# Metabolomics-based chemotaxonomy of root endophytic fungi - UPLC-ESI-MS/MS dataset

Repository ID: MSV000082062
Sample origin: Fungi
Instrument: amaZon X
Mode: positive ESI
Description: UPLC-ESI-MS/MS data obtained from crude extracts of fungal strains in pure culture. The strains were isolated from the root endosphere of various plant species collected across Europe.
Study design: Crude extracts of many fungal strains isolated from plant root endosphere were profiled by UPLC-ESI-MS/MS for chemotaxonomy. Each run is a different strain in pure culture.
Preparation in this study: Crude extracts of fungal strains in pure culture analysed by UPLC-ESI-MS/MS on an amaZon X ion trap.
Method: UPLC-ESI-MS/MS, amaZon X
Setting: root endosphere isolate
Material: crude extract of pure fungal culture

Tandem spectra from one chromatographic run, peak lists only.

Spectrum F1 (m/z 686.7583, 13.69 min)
# mz;I
310.1974;3
457.3255;3
543.4139;5
544.4213;4
638.5586;63
639.5514;27
640.5814;5
668.5710;100
669.5368;45
670.4913;10

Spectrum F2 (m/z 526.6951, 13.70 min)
# mz;I
270.2608;100
271.2895;20
282.3154;10
300.2285;20
301.2131;3
508.4401;7
509.5164;4

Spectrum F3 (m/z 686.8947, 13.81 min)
# mz;I
515.3159;9
601.3749;5
638.5496;59
639.5089;30
640.6030;15
649.2806;8
667.4197;10
668.5407;100
669.5322;61
670.5662;42

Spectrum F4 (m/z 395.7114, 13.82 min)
# mz;I
251.1696;25
269.1411;39
271.2454;15
293.1615;35
307.2236;23
311.2120;92
312.1947;30
325.2020;19
377.2826;100
378.3257;22

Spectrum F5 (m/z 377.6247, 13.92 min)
# mz;I
183.1110;13
197.1506;10
227.1844;8
251.1560;32
252.1662;12
253.1638;25
283.2258;21
293.1693;100
294.2016;18
307.1738;22

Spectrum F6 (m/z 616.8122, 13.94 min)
# mz;I
282.3027;12
300.2937;29
301.2606;4
320.1939;10
337.2847;4
338.3451;4
360.2782;100
361.2588;19
598.5206;12
599.4222;6

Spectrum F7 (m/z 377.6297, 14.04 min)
# mz;I
183.1228;12
227.1398;9
251.1540;28
253.1201;15
279.1397;9
283.2181;14
293.1945;100
294.2025;19
297.2220;15
307.1788;20

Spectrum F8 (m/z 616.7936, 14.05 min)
# mz;I
300.2335;29
309.3715;84
310.3688;19
320.2225;29
360.3209;100
361.3766;27
569.2036;14
571.2236;15
598.5457;18
599.2938;19

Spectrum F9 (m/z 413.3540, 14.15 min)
# mz;I
269.1710;13
284.1713;6
287.1263;7
301.1060;27
302.1033;6
335.2360;6
393.2823;100
394.2872;31
395.3046;16
411.3313;7

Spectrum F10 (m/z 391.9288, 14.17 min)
# mz;I
149.0328;95
167.0042;37
263.1827;12
267.1163;23
268.1230;100
269.1863;24
279.0440;44
289.1459;14
321.1591;20
375.2558;13

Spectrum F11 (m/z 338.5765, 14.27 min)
# mz;I
121.1309;6
135.1582;7
149.1443;13
163.1585;10
226.2008;8
268.2512;6
303.2872;98
304.2784;21
321.2846;100
322.2983;19

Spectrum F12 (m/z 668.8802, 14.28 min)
# mz;I
283.2985;96
284.2460;33
311.2910;100
412.4339;31
473.2343;44
491.2058;45
607.3212;38
649.2880;55
650.5806;35
652.6436;27

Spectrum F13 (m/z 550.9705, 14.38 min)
# mz;I
296.3641;4
298.3539;100
299.3356;24
377.3060;2

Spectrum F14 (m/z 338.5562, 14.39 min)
# mz;I
135.1451;11
149.1914;15
163.1291;9
177.1914;9
191.1392;7
205.2005;7
303.2615;80
304.2609;20
321.2991;100
322.2797;21

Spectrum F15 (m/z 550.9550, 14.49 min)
# mz;I
298.3693;100
299.3682;18
343.1730;7
377.2507;34
378.3150;15
393.1023;9
413.3418;9
465.2367;6
531.2625;7
534.3292;9

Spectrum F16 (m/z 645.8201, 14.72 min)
# mz;I
333.1197;100
334.1225;14
389.2019;14
571.3286;28
589.2625;23
601.4000;23
602.4380;8
603.3605;11
627.2689;12
628.5510;8

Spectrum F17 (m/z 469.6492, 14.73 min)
# mz;I
251.0687;23
270.1711;100
271.2757;22
329.1511;54
372.2094;41
375.2093;24
426.2091;22
427.1473;20
451.2138;34
452.3343;23

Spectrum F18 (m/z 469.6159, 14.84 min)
# mz;I
270.1906;35
299.2330;41
339.1668;34
385.2263;20
398.2258;20
414.2682;20
422.2180;23
450.2879;27
451.2574;34
467.3679;100

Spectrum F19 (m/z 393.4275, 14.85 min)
# mz;I
173.1208;62
199.0984;75
213.1140;60
227.1205;63
265.1251;66
266.1236;100
267.1433;93
269.1431;58
309.1510;88
311.1949;60

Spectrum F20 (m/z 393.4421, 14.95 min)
# mz;I
173.1187;65
199.1023;62
227.1069;57
251.1585;56
253.1561;52
267.1423;60
268.1501;51
269.1465;63
309.1961;100
375.2984;69

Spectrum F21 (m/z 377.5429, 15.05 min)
# mz;I
183.1207;10
251.1208;39
252.1874;9
253.1545;23
269.2223;10
283.2247;16
293.1973;100
294.1758;22
297.2640;12
307.2256;21

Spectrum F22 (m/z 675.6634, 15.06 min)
# mz;I
389.1053;82
390.0461;17
419.1350;76
420.1542;24
541.2501;100
542.2673;21
645.3130;21
657.3962;30
670.8419;28
673.5300;15

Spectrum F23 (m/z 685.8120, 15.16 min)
# mz;I
343.7422;88
346.7155;92
428.4776;67
504.2404;77
605.5230;77
606.8966;71
621.1467;100
629.2742;86
673.0562;92
683.3120;77

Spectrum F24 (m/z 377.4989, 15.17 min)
# mz;I
183.1246;13
185.0981;9
251.1658;43
252.1004;9
253.2041;26
283.2316;19
293.1837;100
294.1815;19
297.1827;14
307.2267;20

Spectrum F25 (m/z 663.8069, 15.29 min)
# mz;I
495.2408;17
496.2272;6
497.1712;2
551.2648;55
552.2876;24
553.2607;6
607.2970;100
608.2687;33
609.2972;6

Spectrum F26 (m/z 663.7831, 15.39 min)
# mz;I
495.2206;12
496.2854;5
551.2469;53
552.2601;24
553.2448;5
607.3044;100
608.2822;43
609.2899;8

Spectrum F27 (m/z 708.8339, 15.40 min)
# mz;I
551.3219;2
607.3031;28
608.2844;9
663.3967;100
664.3229;45
665.2429;4

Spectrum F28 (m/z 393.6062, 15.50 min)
# mz;I
199.1096;7
211.1277;8
251.2312;7
253.1411;5
267.1596;23
268.1526;100
269.1305;39
309.1663;4
335.2263;17
375.2724;6

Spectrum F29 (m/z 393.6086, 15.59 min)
# mz;I
199.1064;10
211.1232;7
251.1779;8
267.1631;18
268.1118;100
269.1518;36
270.1604;7
283.2599;4
335.2236;16
375.3394;5

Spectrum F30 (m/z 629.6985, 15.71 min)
# mz;I
261.1190;4
317.1382;23
318.1494;3
373.1500;3
573.2953;100
574.3398;33
575.2692;5
